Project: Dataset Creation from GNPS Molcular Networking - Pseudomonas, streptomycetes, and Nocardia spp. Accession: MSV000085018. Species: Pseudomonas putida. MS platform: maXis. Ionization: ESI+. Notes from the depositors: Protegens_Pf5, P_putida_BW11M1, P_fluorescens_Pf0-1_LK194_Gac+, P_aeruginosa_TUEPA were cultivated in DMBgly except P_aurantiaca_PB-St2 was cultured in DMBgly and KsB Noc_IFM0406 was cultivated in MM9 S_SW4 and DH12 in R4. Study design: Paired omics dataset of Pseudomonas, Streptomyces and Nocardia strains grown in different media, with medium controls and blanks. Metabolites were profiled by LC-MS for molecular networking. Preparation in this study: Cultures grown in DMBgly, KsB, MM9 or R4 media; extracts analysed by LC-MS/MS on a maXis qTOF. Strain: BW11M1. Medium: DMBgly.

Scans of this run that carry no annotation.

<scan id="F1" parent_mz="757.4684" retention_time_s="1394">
<peak_mz>267.1963 757.4717</peak_mz>
<rel_int>12 999</rel_int>
</scan>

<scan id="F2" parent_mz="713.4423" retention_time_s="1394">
<peak_mz>86.0965 267.1960 268.1999 713.4459</peak_mz>
<rel_int>7 44 6 999</rel_int>
</scan>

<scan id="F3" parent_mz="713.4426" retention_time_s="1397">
<peak_mz>267.1957 713.4459</peak_mz>
<rel_int>6 999</rel_int>
</scan>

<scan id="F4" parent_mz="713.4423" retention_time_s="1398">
<peak_mz>713.4459 713.7531</peak_mz>
<rel_int>999 12</rel_int>
</scan>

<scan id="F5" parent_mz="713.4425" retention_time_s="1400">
<peak_mz>713.4458 713.7535</peak_mz>
<rel_int>999 11</rel_int>
</scan>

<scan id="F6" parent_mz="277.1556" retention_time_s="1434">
<peak_mz>57.0694 99.9873 117.9980 174.0727 189.0428 193.9737 207.0541 211.9849 229.9949 233.0703 234.0740 251.0806 259.0857 277.1576</peak_mz>
<rel_int>184 421 108 125 448 164 139 212 139 999 115 389 122 841</rel_int>
</scan>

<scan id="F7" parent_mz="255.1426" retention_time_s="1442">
<peak_mz>57.0697 145.0180 163.0276 189.0437 190.0485 207.0541 227.1420 231.0559 233.0699 234.0742 239.1833 251.0811 253.0844 255.1441</peak_mz>
<rel_int>123 38 78 448 35 105 30 59 999 100 38 404 34 145</rel_int>
</scan>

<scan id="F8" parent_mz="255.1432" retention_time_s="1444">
<peak_mz>57.0701 83.0864 136.0106 189.0437 207.0545 216.0555 233.0703 234.0725 237.0643 239.1796 245.1065 251.0817 252.0827 255.1467</peak_mz>
<rel_int>87 71 49 522 226 49 999 82 45 49 51 346 58 60</rel_int>
</scan>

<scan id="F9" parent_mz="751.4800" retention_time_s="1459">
<peak_mz>86.0965 347.1347 361.2343 362.2366 387.2049 407.2410 408.2405 421.2213 425.2546 441.2183 483.2274 563.5090 564.5069 751.4823</peak_mz>
<rel_int>11 10 13 14 12 27 9 16 9 15 19 10 10 999</rel_int>
</scan>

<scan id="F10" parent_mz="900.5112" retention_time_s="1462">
<peak_mz>242.1508 243.1347 256.2278 258.1096 260.1611 284.2221 373.2451 413.2655 541.3265 640.3933 641.3962 672.3838 753.4762 900.5161</peak_mz>
<rel_int>966 456 290 357 744 353 348 241 385 999 493 242 362 722</rel_int>
</scan>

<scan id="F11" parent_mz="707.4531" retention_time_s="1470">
<peak_mz>211.1190 239.2372 295.2833 313.2741 326.2783 407.2417 408.2419 539.2641 563.5007 564.5075 565.5120 566.5180 705.4750 707.4565</peak_mz>
<rel_int>22 77 33 36 25 116 27 27 23 487 139 37 25 999</rel_int>
</scan>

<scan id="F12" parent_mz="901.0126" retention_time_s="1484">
<peak_mz>86.0967 242.1507 256.2274 258.1096 284.2224 310.2385 355.2340 357.1787 541.3256 575.5033 640.3947 666.4064 753.4739 901.0161</peak_mz>
<rel_int>237 252 265 374 466 238 163 180 252 209 396 202 195 999</rel_int>
</scan>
